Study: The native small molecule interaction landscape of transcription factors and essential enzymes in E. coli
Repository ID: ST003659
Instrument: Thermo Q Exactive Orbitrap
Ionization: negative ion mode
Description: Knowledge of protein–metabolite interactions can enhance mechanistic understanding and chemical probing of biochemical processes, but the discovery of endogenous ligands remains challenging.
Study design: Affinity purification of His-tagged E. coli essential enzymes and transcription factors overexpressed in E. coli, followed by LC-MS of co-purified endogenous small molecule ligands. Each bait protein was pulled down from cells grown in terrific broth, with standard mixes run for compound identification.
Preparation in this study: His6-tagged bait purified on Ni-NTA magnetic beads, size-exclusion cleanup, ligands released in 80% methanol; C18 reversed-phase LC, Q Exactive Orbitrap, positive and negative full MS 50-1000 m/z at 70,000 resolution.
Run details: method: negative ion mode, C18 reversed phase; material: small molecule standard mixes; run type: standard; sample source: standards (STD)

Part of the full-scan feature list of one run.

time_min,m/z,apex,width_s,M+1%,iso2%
7.00,515.219,1.3e5,5,-,-
7.00,483.229,1.2e5,4,-,-
7.00,499.207,1.2e5,5,-,-
7.02,329.288,1.8e6,48,-,-
7.02,465.232,2.1e5,12,-,-
7.02,451.265,1.8e5,7,-,-
7.02,322.906,1.6e5,275,-,-
7.02,591.199,1.3e5,6,-,-
7.03,336.327,1.9e5,5,-,-
7.03,535.472,1.7e5,14,-,-
7.03,430.891,1.2e5,186,-,-
7.05,339.326,5.0e5,15,22,-
7.05,481.301,2.5e5,42,-,-
7.05,309.279,1.7e5,12,-,-
7.10,441.263,1.4e5,36,-,-
7.13,405.285,3.3e5,61,-,-
7.13,383.316,1.4e5,29,-,-
7.13,399.329,1.2e5,55,-,-
7.14,479.446,2.7e5,14,40,-
7.16,451.291,1.7e6,72,-,-
7.17,420.304,3.3e5,48,-,-
7.17,543.284,1.7e5,90,-,-
7.19,343.303,2.0e6,38,21,-
7.19,408.891,2.8e5,290,-,-
7.19,455.278,2.3e5,31,-,-
7.19,168.962,1.7e5,91,-,-
7.19,186.972,1.5e5,19,-,-
7.19,593.514,1.5e5,18,-,-
7.19,650.816,1.5e5,11,-,-
7.23,297.279,6.2e5,12,21,-
7.23,525.309,1.2e5,46,-,-
7.27,353.342,1.2e5,21,-,-
7.34,465.306,2.6e6,40,30,6
7.34,419.301,1.2e6,48,-,-
7.34,581.514,1.3e5,16,-,-
7.36,367.357,4.8e5,14,28,-
7.39,507.477,9.6e5,14,37,-
7.41,397.332,2.6e5,16,-,-
7.41,326.936,1.5e5,244,-,-
7.47,577.519,1.5e5,14,-,-
